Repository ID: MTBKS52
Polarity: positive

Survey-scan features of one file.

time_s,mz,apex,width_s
703,598.308,3.9e1,7
704,354.276,3.2e1,4
704,143.963,2.7e1,3
704,650.212,2.4e1,5
704,454.297,2.2e1,5
704,112.522,1.6e1,6
704,350.161,1.4e1,5
705,110.020,3.8e1,27
705,186.966,3.1e1,5
705,635.204,2.3e1,6
706,184.985,3.0e1,8
706,353.164,1.2e1,3
706,165.985,1.2e1,4
706,130.968,1.5e1,4
707,113.966,5.5e1,50
707,115.966,2.7e1,10
707,102.090,1.1e1,10
707,497.335,2.3e1,6
708,117.963,1.2e1,7
708,139.987,3.7e1,5
708,520.344,1.9e1,3
709,280.240,2.7e1,5
709,112.520,1.8e1,6
709,486.160,1.5e1,3
709,130.966,1.5e1,13
709,498.390,1.3e1,4
710,143.960,2.7e1,6
710,140.999,1.7e1,4
711,111.982,1.8e1,7
711,338.284,2.8e1,5
711,478.308,2.1e1,4
711,865.465,1.8e1,3
712,434.247,3.9e1,7
712,261.229,4.9e1,3
712,253.053,1.5e1,4
713,415.230,4.6e1,6
713,522.293,4.4e1,7
713,507.274,4.0e1,7
713,471.254,3.1e1,6
713,560.200,1.2e1,5
713,616.465,2.4e1,6
713,939.485,1.3e1,5
714,158.966,4.4e1,20
714,241.883,1.9e1,5
714,469.143,1.7e1,5
714,145.959,1.5e1,7
714,487.158,2.9e1,7
714,128.952,2.0e1,5
714,349.296,1.3e1,4
715,597.305,5.5e1,4
715,572.445,4.9e1,6
715,490.271,2.3e1,6
715,555.419,1.5e1,3
715,229.142,1.1e1,7
716,113.968,5.0e1,8
716,309.222,1.5e1,5
716,489.161,3.3e1,4
716,542.436,2.7e1,11
716,165.990,1.7e1,6
716,478.295,1.1e1,4
717,415.236,4.1e1,4
717,496.341,3.1e1,3
717,542.424,2.5e1,7
717,459.327,1.5e1,8
717,394.368,1.1e1,5
718,140.954,1.7e1,3
718,489.348,5.1e1,6
718,112.519,1.6e1,4
718,241.888,1.5e1,5
718,151.100,1.3e1,4
719,313.244,5.6e1,8
719,512.427,2.1e1,4
720,352.310,5.4e1,6
720,468.392,5.3e1,11
720,415.321,2.9e1,5
720,677.378,1.1e1,3
720,441.371,4.5e1,5
720,577.414,1.1e1,6
721,434.242,3.5e1,5
721,459.336,3.1e1,16
721,128.955,2.1e1,4
721,111.521,3.8e1,27
721,100.013,1.4e1,14
722,111.985,1.1e1,4
722,529.401,1.2e1,7
723,415.229,3.1e1,4
724,437.351,2.6e1,5
724,322.299,2.2e1,7
724,112.517,1.9e1,3
724,140.998,2.0e1,11
725,393.329,3.0e1,11
725,518.317,1.2e1,3
726,415.311,5.1e1,14
726,139.990,5.0e1,13
726,143.964,3.1e1,18
726,327.257,1.8e1,6
726,507.271,1.7e1,3
726,415.216,2.3e1,4
726,485.391,1.9e1,3
726,101.512,1.2e1,9
727,296.147,1.2e1,6
727,425.367,2.0e1,4
727,595.254,1.7e1,4
727,497.910,1.3e1,4
728,349.302,4.5e1,7
728,580.303,1.6e1,3
728,201.012,1.4e1,6
729,445.323,5.3e1,5
729,243.888,2.0e1,4
729,305.271,1.9e1,5
729,165.983,1.4e1,6
729,381.345,2.3e1,4
729,297.154,1.9e1,4
729,542.415,1.3e1,4
730,493.309,1.4e1,4
731,579.297,5.8e1,6
732,371.283,3.8e1,12
732,350.323,3.0e1,3
732,165.993,1.4e1,3
732,158.965,3.7e1,4
733,128.953,2.0e1,22
733,112.963,1.2e1,6
733,113.968,4.5e1,6
733,598.310,1.2e1,3
735,110.020,3.6e1,39
735,223.987,1.8e1,5
735,487.153,1.2e1,3
735,305.281,1.7e1,5
736,100.014,1.4e1,22
736,415.237,4.4e1,4
737,241.892,2.8e1,10
738,433.248,3.7e1,4
738,112.520,2.9e1,17
738,113.017,2.2e1,26
739,115.964,2.7e1,5
739,349.298,2.2e1,5
740,158.969,3.5e1,7
740,186.987,2.2e1,5
740,111.980,1.2e1,8
740,130.972,1.3e1,7
741,184.989,4.5e1,15
741,261.226,2.3e1,2
741,415.228,1.9e1,4
741,101.069,1.3e1,11
742,523.362,3.9e1,5
742,156.990,1.4e1,8
742,102.094,1.2e1,3
742,165.986,1.6e1,7
743,158.008,1.6e1,4
743,579.290,2.1e1,5
744,143.962,4.3e1,13
744,507.280,2.2e1,7
745,139.991,5.5e1,22
745,113.967,4.7e1,35
745,165.993,1.7e1,3
745,556.438,2.2e1,6
746,101.069,1.3e1,11
746,223.993,2.2e1,9
747,480.309,3.4e1,6
747,158.965,3.4e1,15
747,679.417,1.5e1,7
747,243.894,1.9e1,3
747,112.960,1.1e1,4
748,102.129,1.2e1,3
748,117.965,1.2e1,5
748,130.968,1.1e1,3
748,184.990,4.1e1,4
748,101.010,1.1e1,7
749,113.019,2.0e1,4
750,145.953,1.8e1,2
750,130.972,1.6e1,12
750,115.967,2.9e1,35
750,556.439,2.0e1,4
750,301.145,1.3e1,4
751,149.029,3.5e1,8
751,340.353,1.7e1,5
751,201.010,1.2e1,4
752,433.235,2.1e1,11
752,165.989,1.9e1,5
752,101.072,1.9e1,7
752,100.013,1.7e1,4
753,184.988,4.6e1,7
753,512.422,4.2e1,11
754,140.998,3.0e1,12
754,114.020,1.3e1,6
755,158.962,3.3e1,6
755,154.973,2.2e1,4
755,223.990,1.7e1,4
755,279.160,1.1e1,3
756,473.349,3.8e1,10
756,424.374,1.5e1,5
757,201.011,1.1e1,7
758,429.328,3.3e1,8
758,556.450,2.3e1,8
759,139.994,5.5e1,6
759,517.373,1.9e1,7
760,513.423,1.5e1,12
760,340.363,2.0e1,10
761,424.364,2.5e1,7
761,243.891,2.3e1,8
761,637.235,1.5e1,8
761,117.964,1.3e1,14
761,517.383,1.9e1,5
761,622.370,1.3e1,4
761,546.321,1.1e1,5
762,473.359,4.0e1,2
762,158.966,3.1e1,8
762,101.505,1.3e1,4
762,142.996,1.1e1,3
762,115.967,3.3e1,18
762,223.986,1.7e1,5
763,430.332,1.5e1,5
763,139.991,5.2e1,15
763,241.888,2.8e1,5
764,143.963,4.6e1,20
764,438.378,1.2e1,4
764,101.008,1.2e1,7
764,223.996,1.8e1,6
764,101.509,1.4e1,14
765,429.322,6.3e1,9
765,184.991,4.7e1,15
766,407.348,3.0e1,9
766,128.955,2.0e1,7
766,588.376,1.3e1,4
766,114.019,1.1e1,5
766,140.964,1.3e1,7
767,201.013,1.1e1,7
769,335.259,3.6e1,5
770,113.966,4.1e1,7
770,110.020,3.5e1,39
770,158.965,2.9e1,5
770,241.888,2.3e1,3
770,137.972,1.4e1,4
771,154.981,2.9e1,4
772,340.357,2.7e1,11
772,140.959,1.5e1,11
772,429.326,5.4e1,11
772,319.280,1.4e1,6
772,451.364,1.4e1,5
772,256.920,1.1e1,5
773,184.987,4.5e1,5
773,165.995,1.6e1,4
774,429.318,4.7e1,5
774,143.966,4.5e1,5
775,182.971,3.9e1,6
775,363.310,2.9e1,6
775,154.970,1.7e1,4
775,492.284,2.3e1,7
776,335.263,2.8e1,8
776,468.395,2.2e1,5
776,473.265,3.8e1,6
776,1017.568,1.2e1,8
777,531.271,4.1e1,10
777,115.965,2.7e1,8
777,263.235,1.4e1,5
777,128.956,1.4e1,7
778,491.279,5.5e1,3
778,565.216,4.4e1,8
778,140.996,2.9e1,12
778,566.229,1.5e1,9
778,473.159,1.5e1,6
778,302.984,1.3e1,4
779,873.532,2.0e1,5
779,549.416,1.5e1,2
779,665.144,1.2e1,3
779,588.364,1.1e1,8
779,101.013,1.3e1,10
780,113.018,3.0e1,8
780,243.889,2.5e1,7
780,364.343,1.8e1,7
780,145.958,1.7e1,6
780,142.997,1.6e1,4
780,510.291,2.4e1,3
781,491.286,3.7e1,5
781,363.321,2.0e1,5
781,137.966,1.8e1,9
782,154.973,1.8e1,4
782,563.210,1.4e1,4
783,182.971,3.4e1,4
783,140.999,2.5e1,14
783,100.012,2.5e1,10
783,241.889,2.4e1,5
783,284.914,1.2e1,11
783,223.998,1.4e1,3
784,531.411,4.4e1,6
784,465.229,3.2e1,4
785,115.968,4.2e1,27
785,140.959,1.7e1,6
785,526.434,1.3e1,4
785,138.979,1.1e1,4
785,465.722,1.1e1,6
785,711.478,2.4e1,3
787,145.957,1.9e1,14
787,341.274,1.7e1,5
787,165.987,1.4e1,7
788,155.013,1.5e1,4
788,156.989,1.4e1,2
788,138.978,1.3e1,3
789,112.519,2.9e1,21
789,113.015,2.7e1,8
789,137.968,1.4e1,10
789,241.890,3.1e1,7
790,125.964,1.1e1,7
790,869.499,4.9e1,12
790,943.550,1.8e1,6
791,565.206,1.4e1,4
791,182.973,3.9e1,11
791,144.985,1.7e1,5
791,925.416,1.4e1,10
791,138.984,1.2e1,3
792,457.238,4.9e1,13
792,489.171,3.6e1,10
793,143.965,3.7e1,4
793,419.259,1.9e1,6
793,117.964,1.2e1,10
794,245.230,2.3e1,6
795,186.984,3.6e1,4
795,870.485,2.6e1,4
795,243.893,2.3e1,5
795,493.169,4.8e1,7
795,115.970,2.9e1,5
795,492.184,2.5e1,4
795,113.965,2.3e1,4
796,418.247,5.0e1,9
796,591.097,1.9e1,5
796,457.242,4.9e1,12
796,487.358,1.9e1,6
796,490.171,1.2e1,5
797,125.970,1.5e1,12
797,340.365,1.2e1,4
797,137.973,1.1e1,6
797,113.018,2.6e1,9
798,436.268,2.6e1,10
798,155.008,2.0e1,6
798,143.963,5.6e1,31
799,458.220,1.4e1,3
799,589.097,1.3e1,6
800,186.978,2.9e1,5
800,494.184,1.1e1,5
801,589.106,1.3e1,4
801,141.963,5.3e1,12
801,140.953,1.2e1,4
802,111.520,4.4e1,11
802,869.493,3.3e1,5
803,591.105,1.6e1,3
803,263.241,3.9e1,7
803,336.332,1.8e1,6
804,482.406,2.6e1,6
804,489.167,1.8e1,6
804,101.510,1.6e1,14
804,243.889,2.7e1,8
805,141.961,3.8e1,8
805,113.017,2.7e1,19
805,241.884,2.4e1,5
805,335.268,1.2e1,5
806,487.361,2.1e1,4
807,110.022,2.3e1,4
808,223.992,2.1e1,10
808,339.290,1.6e1,9
808,542.200,2.3e1,3
809,271.098,5.2e1,4
809,510.234,2.3e1,6
809,521.229,1.5e1,3
809,562.329,1.2e1,5
809,711.201,5.6e1,3
809,512.724,2.5e1,4
810,947.531,4.9e1,5
810,709.204,2.2e1,3
810,537.690,1.7e1,4
810,536.676,1.1e1,6
810,269.105,2.8e1,8
810,186.981,2.7e1,4
810,243.887,2.0e1,3
810,101.010,1.5e1,5
811,512.234,5.5e1,12
811,536.192,5.4e1,14
811,300.985,4.4e1,9
811,987.532,4.1e1,9
811,336.334,3.4e1,4
811,271.600,2.4e1,5
811,102.094,1.3e1,3
811,304.976,4.5e1,7
811,182.964,3.0e1,4
811,538.708,1.9e1,6
811,989.533,1.3e1,4
812,141.967,5.5e1,7
812,1023.474,4.9e1,7
812,1019.460,3.7e1,7
812,506.269,6.1e1,5
812,528.341,4.4e1,2
812,639.119,3.6e1,5
812,1024.455,2.3e1,6
812,1121.388,1.7e1,7
812,687.112,1.3e1,6
812,778.830,1.2e1,11
813,313.268,5.3e1,17
813,539.689,2.4e1,8
813,781.327,2.1e1,14
813,158.967,1.7e1,4
814,578.205,6.1e1,6
